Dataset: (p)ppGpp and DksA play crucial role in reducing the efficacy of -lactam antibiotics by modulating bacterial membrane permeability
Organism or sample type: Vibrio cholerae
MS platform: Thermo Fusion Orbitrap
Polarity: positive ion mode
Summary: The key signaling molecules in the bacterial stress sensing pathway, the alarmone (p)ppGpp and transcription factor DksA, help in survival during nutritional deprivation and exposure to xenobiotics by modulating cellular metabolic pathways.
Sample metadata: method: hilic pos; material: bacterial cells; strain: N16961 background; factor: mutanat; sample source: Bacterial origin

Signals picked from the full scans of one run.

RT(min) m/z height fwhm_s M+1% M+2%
5.26 553.0462 3.7e4 7 - -
5.26 396.1089 3.7e4 7 - -
5.26 454.8607 3.7e4 11 - -
5.26 98.9843 3.7e4 7 - -
5.26 591.0020 3.6e4 7 - -
5.26 173.0210 3.5e4 7 - -
5.26 546.7646 2.9e4 11 - -
5.26 260.1605 2.9e4 13 - -
5.26 456.8580 2.8e4 11 - -
5.26 382.9255 2.7e4 11 - -
5.26 680.9086 2.6e4 7 - -
5.26 530.7905 2.5e4 9 - -
5.26 528.7934 2.5e4 9 - -
5.26 548.7620 1.7e4 9 - -
5.26 620.6972 1.7e4 11 - -
5.26 235.2017 1.4e4 7 - -
5.26 604.7233 1.4e4 9 - -
5.26 678.6555 1.4e4 7 - -
5.26 474.8294 1.3e4 7 - -
5.26 423.9212 1.2e4 7 - -
5.26 680.6530 1.2e4 11 - -
5.26 532.7880 1.2e4 7 - -
5.26 602.7262 1.2e4 7 - -
5.26 291.0216 1.1e4 7 - -
5.26 622.6945 1.0e4 9 - -
5.26 438.8869 1.0e4 7 - -
5.26 400.8975 1.0e4 7 - -
5.26 298.1164 1.0e4 9 - -
5.26 497.8538 9.5e3 7 - -
5.26 514.8169 9.0e3 7 - -
5.26 364.9543 8.7e3 7 - -
5.26 588.7492 8.5e3 7 - -
5.26 696.6276 8.0e3 9 - -
5.26 230.2479 7.9e3 64 - -
5.26 337.3143 7.6e3 271 - -
5.26 358.9374 7.2e3 7 - -
5.26 317.1820 6.4e3 28 - -
5.26 151.0570 5.6e3 9 - -
5.26 286.2379 5.1e3 21 - -
5.26 262.2377 5.1e3 11 - -
5.29 233.1496 7.3e4 7 - -
5.29 104.0530 4.4e4 13 - -
5.29 544.7674 2.7e4 11 - -
5.29 186.1601 2.5e4 7 - -
5.29 225.9701 1.9e4 13 - -
5.29 606.7206 1.1e4 9 - -
5.29 118.0322 1.0e4 11 - -
5.29 618.6999 1.0e4 7 - -
5.29 146.0271 8.8e3 9 - -
5.29 694.6294 8.8e3 7 - -
5.29 283.9288 8.7e3 11 - -
5.29 166.0534 8.2e3 14 - -
5.29 188.1281 6.7e3 14 - -
5.29 309.2466 6.4e3 55 - -
5.29 333.1770 6.4e3 30 - -
5.29 388.3423 5.7e3 13 - -
5.29 123.0918 5.2e3 46 - -
5.29 152.0707 5.2e3 11 - -
5.32 117.1387 1.7e4 124 - -
5.32 120.0479 1.4e4 13 - -
5.32 299.9027 1.3e4 14 - -
5.32 219.1340 1.3e4 20 - -
5.32 162.1125 1.0e4 9 - -
5.32 209.9962 9.0e3 11 - -
5.32 674.3714 6.8e3 9 - -
5.35 360.2130 2.4e4 14 23 -
5.35 452.6076 1.4e4 34 - -
5.35 213.8472 8.4e3 52 - -
5.35 334.3034 7.3e3 189 - -
5.35 495.6010 6.2e3 11 - -
5.35 99.1169 6.0e3 21 - -
5.38 162.0761 6.0e4 12 - -
5.38 346.1974 4.6e4 9 11 -
5.38 412.6207 2.6e4 32 - -
5.38 318.7195 2.3e4 36 - -
5.38 322.7140 2.3e4 36 - -
5.38 484.5559 2.0e4 32 - -
5.38 544.5117 2.0e4 23 - -
5.38 134.0813 1.2e4 9 - -
5.38 152.1070 1.1e4 7 - -
5.38 156.9841 9.8e3 53 - -
5.38 324.7115 9.7e3 30 - -
5.38 363.7098 9.0e3 48 - -
5.38 526.5404 9.0e3 21 - -
5.38 254.9304 8.4e3 7 - -
5.38 224.7931 8.3e3 27 - -
5.38 634.4184 8.1e3 28 - -
5.38 384.1533 7.2e3 18 - -
5.38 448.5882 6.3e3 28 - -
5.38 195.1228 6.0e3 18 - -
5.38 604.4679 6.0e3 14 - -
5.38 306.7399 5.8e3 27 - -
5.38 322.7703 5.1e3 12 - -
5.41 336.6907 5.7e4 36 - -
5.41 396.6466 2.6e4 21 - -
5.41 392.6518 1.4e4 34 - -
5.41 417.2345 1.3e4 25 - -
5.41 292.8864 1.2e4 12 - -
5.41 378.6752 1.1e4 46 - -
5.41 287.7799 1.0e4 50 - -
